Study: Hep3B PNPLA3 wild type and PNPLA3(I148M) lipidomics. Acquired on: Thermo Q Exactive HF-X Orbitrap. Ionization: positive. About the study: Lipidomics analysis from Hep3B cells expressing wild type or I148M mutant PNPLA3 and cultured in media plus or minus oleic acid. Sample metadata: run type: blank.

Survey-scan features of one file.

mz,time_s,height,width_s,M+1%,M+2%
731.6614,1204,2.5e5,23,-,-
1869.5064,1205,3.8e5,5,154,-
1102.9366,1205,2.1e5,5,-,-
1943.5237,1214,3.2e5,4,121,-
848.7696,1215,1.0e6,13,59,30
350.3263,1215,4.4e5,589,-,-
822.7537,1216,8.8e5,10,-,-
796.7383,1217,4.8e6,5,52,16
801.6931,1217,8.1e5,5,58,19
823.7556,1217,7.7e5,9,38,-
523.4725,1217,3.6e5,4,-,-
817.6676,1217,2.6e5,4,-,-
852.7643,1217,2.6e5,4,-,-
900.8008,1219,2.5e6,6,67,25
905.7561,1219,4.6e5,4,56,-
927.8103,1219,2.6e5,7,-,-
874.7849,1219,1.5e6,6,70,26
879.7408,1219,3.3e5,5,51,-
214.3875,1227,2.5e5,36,-,-
836.7697,1232,3.6e5,16,66,-
810.7547,1233,1.0e6,5,61,18
954.8310,1242,2.3e5,5,-,-
902.8164,1243,5.2e6,5,68,25
929.8275,1243,5.2e5,5,55,-
907.7718,1243,7.3e5,5,57,19
923.7451,1243,3.0e5,6,46,-
876.8007,1244,4.0e6,5,65,20
760.6906,1244,6.5e5,459,-,-
881.7561,1244,5.8e5,5,62,-
603.5348,1244,2.5e5,5,-,-
745.6972,1244,2.2e5,15,-,-
1549.4157,1244,2.1e5,5,87,-
968.8819,1245,9.7e5,324,-,-
855.7405,1245,4.7e5,5,54,-
701.6904,1245,2.4e5,46,-,-
850.7850,1246,2.5e6,5,-,-
1847.6702,1246,2.2e5,4,129,-
824.7697,1247,5.0e7,4,56,17
829.7247,1247,7.1e6,4,60,19
851.7836,1247,4.0e6,5,50,17
